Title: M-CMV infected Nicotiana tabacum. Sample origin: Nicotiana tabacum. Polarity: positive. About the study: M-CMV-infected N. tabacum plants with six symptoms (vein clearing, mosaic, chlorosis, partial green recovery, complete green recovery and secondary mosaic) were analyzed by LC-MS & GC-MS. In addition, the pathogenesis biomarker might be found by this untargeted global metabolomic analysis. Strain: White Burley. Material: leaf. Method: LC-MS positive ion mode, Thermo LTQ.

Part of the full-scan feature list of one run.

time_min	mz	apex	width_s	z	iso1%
4.09	397.4	1.1e4	4	-	-
4.09	570.5	1.0e4	8	-	-
4.09	377.3	9.1e3	4	-	-
4.09	982.5	8.9e3	4	-	-
4.10	308.2	2.3e4	2	-	-
4.10	133.0	2.2e4	90	-	-
4.10	309.3	2.1e4	5	-	-
4.10	392.3	2.0e4	3	-	-
4.10	129.1	1.9e4	59	-	-
4.10	343.3	1.3e4	4	-	-
4.10	162.1	1.2e4	4	-	-
4.10	610.4	1.1e4	3	-	-
4.10	871.2	1.1e4	3	-	-
4.10	265.2	9.8e3	8	-	-
4.10	855.6	9.0e3	4	-	-
4.10	235.2	2.2e4	4	-	-
4.10	837.6	2.1e4	3	-	-
4.10	92.2	1.8e4	3	-	-
4.10	130.1	1.6e4	36	-	-
4.10	486.3	1.3e4	3	-	-
4.10	491.4	1.1e4	4	-	-
4.10	441.4	1.1e4	6	-	-
4.10	267.2	9.4e3	4	-	-
4.11	839.1	3.2e4	2	1	43
4.11	243.2	1.5e4	3	-	-
4.11	242.2	1.5e4	5	-	-
4.12	244.1	3.9e4	2	1	26
4.12	249.2	2.4e4	2	-	-
4.12	268.1	2.4e4	2	-	-
4.12	874.3	1.3e4	4	1	78
4.12	840.7	1.2e4	4	-	-
4.12	269.2	1.2e4	3	-	-
4.12	273.2	1.1e4	2	-	-
4.12	536.5	1.1e4	3	-	-
4.12	354.2	1.0e4	2	-	-
4.12	859.4	9.9e3	6	-	-
4.13	457.5	3.5e4	2	1	24
4.13	298.3	1.6e4	3	-	-
4.13	292.3	1.5e4	2	-	-
4.13	454.5	1.4e4	7	-	-
